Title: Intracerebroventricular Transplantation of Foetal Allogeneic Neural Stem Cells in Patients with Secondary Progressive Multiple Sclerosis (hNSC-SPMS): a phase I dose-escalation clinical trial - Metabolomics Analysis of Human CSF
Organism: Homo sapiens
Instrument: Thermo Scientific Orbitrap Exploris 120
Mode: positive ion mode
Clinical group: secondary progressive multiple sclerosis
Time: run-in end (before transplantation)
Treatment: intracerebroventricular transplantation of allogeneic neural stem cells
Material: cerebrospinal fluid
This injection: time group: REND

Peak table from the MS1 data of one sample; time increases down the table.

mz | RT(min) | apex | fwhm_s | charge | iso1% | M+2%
105.9537 | 1.78 | 3.6e5 | 4 | - | - | -
187.1441 | 1.78 | 2.4e5 | 1 | - | - | -
115.9642 | 1.78 | 1.9e5 | 11 | - | - | -
192.9762 | 1.78 | 1.7e5 | 21 | - | - | -
330.1629 | 1.78 | 1.4e5 | 68 | - | - | -
152.9949 | 1.78 | 1.4e5 | 6 | - | - | -
133.0860 | 1.78 | 1.3e5 | 1 | - | - | -
321.1520 | 1.78 | 1.1e5 | 1 | - | - | -
146.1175 | 1.78 | 1.1e5 | 1 | - | - | -
201.9909 | 1.78 | 9.4e4 | 60 | - | - | -
177.1121 | 1.78 | 8.1e4 | 2 | - | - | -
89.0109 | 1.78 | 6.0e4 | 4 | - | - | -
144.1020 | 1.78 | 6.0e4 | 4 | - | - | -
560.1323 | 1.78 | 5.6e4 | 6 | - | - | -
181.9882 | 1.78 | 5.4e4 | 18 | - | - | -
275.1101 | 1.78 | 2.6e5 | 1 | - | - | -
273.0969 | 1.78 | 1.3e5 | 68 | - | - | -
187.0945 | 1.78 | 1.3e5 | 2 | - | - | -
141.0911 | 1.78 | 8.8e4 | 6 | - | - | -
143.0703 | 1.78 | 7.4e4 | 14 | - | - | -
295.2268 | 1.78 | 7.0e4 | 13 | - | - | -
123.0554 | 1.78 | 6.6e4 | 11 | - | - | -
223.9884 | 1.79 | 2.1e5 | 55 | - | - | -
146.0600 | 1.79 | 1.5e5 | 1 | - | - | -
98.0162 | 1.79 | 8.7e4 | 7 | - | - | -
119.0138 | 1.79 | 7.6e4 | 4 | - | - | -
107.5175 | 1.79 | 7.1e4 | 8 | - | - | -
365.1935 | 1.79 | 6.7e4 | 4 | - | - | -
128.9044 | 1.79 | 6.6e4 | 32 | - | - | -
201.0734 | 1.79 | 6.2e4 | 1 | - | - | -
153.0910 | 1.79 | 5.7e4 | 11 | - | - | -
119.0897 | 1.79 | 5.3e4 | 14 | - | - | -
180.1019 | 1.79 | 5.3e4 | 2 | - | - | -
195.1128 | 1.79 | 4.3e5 | 1 | - | - | -
297.2425 | 1.79 | 2.5e5 | 68 | - | - | -
140.0683 | 1.79 | 2.5e5 | 8 | - | - | -
508.9606 | 1.79 | 1.3e5 | 1 | - | - | -
506.9626 | 1.79 | 1.2e5 | 1 | - | - | -
194.9750 | 1.79 | 1.2e5 | 36 | - | - | -
147.9774 | 1.79 | 1.1e5 | 4 | - | - | -
101.0599 | 1.79 | 9.4e4 | 39 | - | - | -
127.0755 | 1.79 | 7.7e4 | 35 | - | - | -
235.2057 | 1.79 | 7.7e4 | 58 | - | - | -
199.1805 | 1.79 | 7.1e4 | 5 | - | - | -
259.1541 | 1.79 | 6.9e4 | 3 | - | - | -
87.0918 | 1.79 | 6.5e4 | 8 | - | - | -
702.2139 | 1.79 | 6.5e4 | 5 | - | - | -
119.5281 | 1.79 | 6.0e4 | 1 | - | - | -
169.1223 | 1.79 | 5.8e4 | 26 | - | - | -
80.0496 | 1.79 | 5.6e4 | 4 | - | - | -
140.0706 | 1.79 | 5.4e4 | 8 | - | - | -
190.9793 | 1.80 | 3.0e5 | 41 | - | - | -
111.9685 | 1.80 | 2.8e5 | 51 | - | - | -
319.1364 | 1.80 | 2.1e5 | 1 | - | - | -
115.0755 | 1.80 | 1.0e5 | 4 | - | - | -
83.0605 | 1.80 | 7.8e4 | 3 | - | - | -
328.9155 | 1.80 | 6.9e4 | 4 | - | - | -
173.0808 | 1.80 | 6.4e4 | 5 | - | - | -
88.0758 | 1.80 | 5.9e4 | 65 | - | - | -
99.0125 | 1.80 | 6.7e5 | 55 | - | - | -
158.0965 | 1.80 | 4.5e5 | 1 | - | - | -
485.1128 | 1.80 | 1.0e5 | 8 | - | - | -
169.0859 | 1.80 | 9.1e4 | 58 | - | - | -
117.9597 | 1.80 | 9.0e4 | 8 | - | - | -
139.9880 | 1.80 | 7.3e4 | 5 | - | - | -
158.9861 | 1.80 | 6.7e4 | 4 | - | - | -
318.8866 | 1.80 | 6.4e4 | 35 | - | - | -
246.1700 | 1.80 | 7.5e5 | 1 | - | - | -
183.0992 | 1.80 | 4.3e5 | 1 | - | - | -
143.1068 | 1.80 | 1.6e5 | 1 | - | - | -
201.1097 | 1.80 | 1.4e5 | 1 | - | - | -
150.1277 | 1.80 | 1.4e5 | 2 | - | - | -
559.1316 | 1.80 | 1.3e5 | 6 | - | - | -
135.1017 | 1.81 | 1.4e5 | 2 | - | - | -
113.0169 | 1.81 | 1.3e5 | 2 | - | - | -
199.0942 | 1.81 | 1.3e5 | 1 | - | - | -
114.9672 | 1.81 | 1.0e5 | 28 | - | - | -
225.1096 | 1.81 | 2.4e5 | 2 | - | - | -
215.0889 | 1.81 | 1.6e5 | 1 | - | - | -
172.0056 | 1.81 | 1.2e5 | 8 | - | - | -
255.1566 | 1.81 | 9.2e4 | 1 | - | - | -
119.5231 | 1.81 | 8.0e4 | 4 | - | - | -
213.0758 | 1.81 | 7.6e4 | 66 | - | - | -
153.1274 | 1.82 | 7.6e5 | 1 | - | - | -
245.0996 | 1.82 | 7.5e5 | 1 | - | - | -
890.5135 | 1.82 | 5.9e5 | 1 | - | - | -
891.6484 | 1.82 | 5.6e5 | 1 | - | - | -
303.1416 | 1.82 | 9.3e4 | 1 | - | - | -
786.8654 | 1.82 | 3.0e5 | 1 | - | - | -
836.2328 | 1.83 | 5.4e5 | 3 | - | - | -
793.4147 | 1.83 | 1.8e5 | 3 | - | - | -
787.8071 | 1.83 | 1.4e5 | 1 | - | - | -
757.3534 | 1.83 | 9.1e5 | 1 | - | - | -
721.1462 | 1.83 | 9.1e5 | 1 | - | - | -
797.1082 | 1.83 | 8.4e5 | 2 | - | - | -
836.0208 | 1.83 | 8.1e5 | 2 | - | - | -
756.4016 | 1.83 | 8.1e5 | 1 | 1 | 62 | -
794.2705 | 1.83 | 7.8e5 | 1 | - | - | -
757.2031 | 1.83 | 7.7e5 | 2 | - | - | -
722.2471 | 1.83 | 7.2e5 | 1 | - | - | -
658.6558 | 1.83 | 7.1e5 | 1 | - | - | -
721.2421 | 1.83 | 7.0e5 | 1 | - | - | -
835.9682 | 1.83 | 6.8e5 | 1 | - | - | -
882.3558 | 1.83 | 6.6e5 | 2 | - | - | -
835.9175 | 1.83 | 6.6e5 | 2 | - | - | -
796.8972 | 1.83 | 6.5e5 | 1 | - | - | -
797.0026 | 1.83 | 6.3e5 | 2 | - | - | -
934.3183 | 1.83 | 6.1e5 | 2 | - | - | -
890.6498 | 1.83 | 6.1e5 | 1 | - | - | -
797.1614 | 1.83 | 6.0e5 | 2 | - | - | -
688.5033 | 1.83 | 5.9e5 | 1 | - | - | -
882.4118 | 1.83 | 5.8e5 | 2 | - | - | -
737.6211 | 1.83 | 5.6e5 | 2 | - | - | -
756.5921 | 1.83 | 5.6e5 | 1 | - | - | -
836.1287 | 1.83 | 5.1e5 | 1 | - | - | -
688.3215 | 1.83 | 5.0e5 | 1 | - | - | -
690.7578 | 1.83 | 4.8e5 | 1 | - | - | -
890.5858 | 1.83 | 4.7e5 | 3 | - | - | -
890.7105 | 1.83 | 4.6e5 | 3 | - | - | -
658.5687 | 1.83 | 4.5e5 | 3 | - | - | -
797.3201 | 1.83 | 4.5e5 | 1 | - | - | -
757.1530 | 1.83 | 4.4e5 | 3 | - | - | -
658.6998 | 1.83 | 4.3e5 | 1 | - | - | -
841.3357 | 1.83 | 4.3e5 | 2 | - | - | -
721.4319 | 1.83 | 4.3e5 | 1 | - | - | -
114.0915 | 1.83 | 4.0e5 | 2 | - | - | -
658.6127 | 1.83 | 4.0e5 | 2 | - | - | -
757.5048 | 1.83 | 3.8e5 | 2 | - | - | -
890.7671 | 1.83 | 3.8e5 | 2 | - | - | -
890.8255 | 1.83 | 3.7e5 | 2 | - | - | -
841.1697 | 1.83 | 3.7e5 | 1 | 3 | 112 | -
737.7325 | 1.83 | 3.6e5 | 2 | - | - | -
722.3833 | 1.83 | 3.6e5 | 2 | - | - | -
289.1258 | 1.83 | 3.4e5 | 1 | - | - | -
836.2844 | 1.83 | 3.2e5 | 3 | - | - | -
721.4783 | 1.83 | 3.1e5 | 1 | - | - | -
721.5290 | 1.83 | 2.9e5 | 1 | - | - | -
890.8858 | 1.83 | 2.8e5 | 2 | - | - | -
892.0606 | 1.83 | 2.7e5 | 2 | - | - | -
756.6855 | 1.83 | 2.5e5 | 2 | - | - | -
107.0199 | 1.83 | 2.4e5 | 7 | - | - | -
892.2401 | 1.83 | 1.7e5 | 2 | - | - | -
795.0186 | 1.83 | 1.6e5 | 2 | - | - | -
688.5495 | 1.84 | 8.6e5 | 1 | - | - | -
721.1940 | 1.84 | 7.8e5 | 1 | 1 | 45 | -
794.3706 | 1.84 | 7.5e5 | 1 | - | - | -
756.4493 | 1.84 | 7.3e5 | 2 | 1 | 60 | -
882.5226 | 1.84 | 6.0e5 | 2 | - | - | -
836.0741 | 1.84 | 6.0e5 | 2 | - | - | -
229.1047 | 1.84 | 5.7e5 | 1 | - | - | -
794.4218 | 1.84 | 5.5e5 | 2 | - | - | -
756.3548 | 1.84 | 5.4e5 | 1 | - | - | -
829.6971 | 1.84 | 4.7e5 | 2 | - | - | -
829.8233 | 1.84 | 4.4e5 | 1 | - | - | -
841.4475 | 1.84 | 4.4e5 | 2 | - | - | -
841.2813 | 1.84 | 4.2e5 | 2 | - | - | -
934.0235 | 1.84 | 4.1e5 | 2 | - | - | -
882.6340 | 1.84 | 3.1e5 | 4 | - | - | -
934.1991 | 1.84 | 3.0e5 | 2 | - | - | -
663.9598 | 1.84 | 2.2e5 | 1 | - | - | -
946.4390 | 1.84 | 2.1e5 | 2 | - | - | -
721.5755 | 1.84 | 1.7e5 | 2 | - | - | -
459.2569 | 1.84 | 1.6e5 | 1 | - | - | -
836.1814 | 1.84 | 6.9e5 | 1 | - | - | -
721.2896 | 1.84 | 6.4e5 | 3 | 1 | 66 | -
690.8457 | 1.84 | 4.5e5 | 2 | - | - | -
841.3920 | 1.84 | 4.2e5 | 2 | - | - | -
756.3054 | 1.84 | 4.0e5 | 1 | 3 | 113 | -
90.5070 | 1.84 | 3.9e5 | 14 | - | - | -
688.6865 | 1.84 | 3.5e5 | 2 | - | - | -
883.2995 | 1.84 | 2.1e5 | 2 | - | - | -
658.8304 | 1.84 | 2.0e5 | 1 | - | - | -
841.6138 | 1.84 | 1.8e5 | 2 | - | - | -
141.0911 | 1.84 | 1.5e5 | 4 | - | - | -
797.3720 | 1.84 | 1.5e5 | 2 | - | - | -
245.1360 | 1.85 | 6.4e5 | 1 | - | - | -
882.5792 | 1.85 | 3.0e5 | 3 | - | - | -
119.0294 | 1.85 | 1.8e5 | 5 | - | - | -
361.2222 | 1.85 | 3.7e5 | 15 | - | - | -
363.2380 | 1.85 | 3.5e5 | 2 | - | - | -
934.4347 | 1.85 | 3.1e5 | 2 | - | - | -
259.1151 | 1.85 | 3.0e5 | 2 | - | - | -
796.3210 | 1.85 | 2.4e5 | 2 | - | - | -
257.0994 | 1.85 | 1.8e5 | 1 | - | - | -
329.1596 | 1.86 | 8.2e5 | 16 | - | - | -
213.1418 | 1.86 | 5.6e5 | 2 | - | - | -
385.2199 | 1.86 | 2.8e5 | 2 | - | - | -
95.0605 | 1.86 | 2.6e5 | 4 | - | - | -
183.9883 | 1.86 | 2.2e5 | 2 | - | - | -
946.3146 | 1.86 | 2.2e5 | 2 | - | - | -
90.0054 | 1.86 | 2.0e5 | 9 | - | - | -
297.0825 | 1.86 | 1.9e5 | 9 | - | - | -
287.9801 | 1.86 | 1.7e5 | 4 | - | - | -
114.0551 | 1.86 | 1.6e5 | 11 | - | - | -
121.0649 | 1.86 | 1.3e5 | 4 | - | - | -
112.5279 | 1.86 | 6.5e5 | 9 | - | - | -
115.9643 | 1.86 | 2.6e5 | 9 | - | - | -
127.0391 | 1.86 | 2.3e5 | 9 | - | - | -
283.2632 | 1.86 | 2.3e5 | 14 | - | - | -
149.9528 | 1.86 | 2.2e5 | 4 | - | - | -
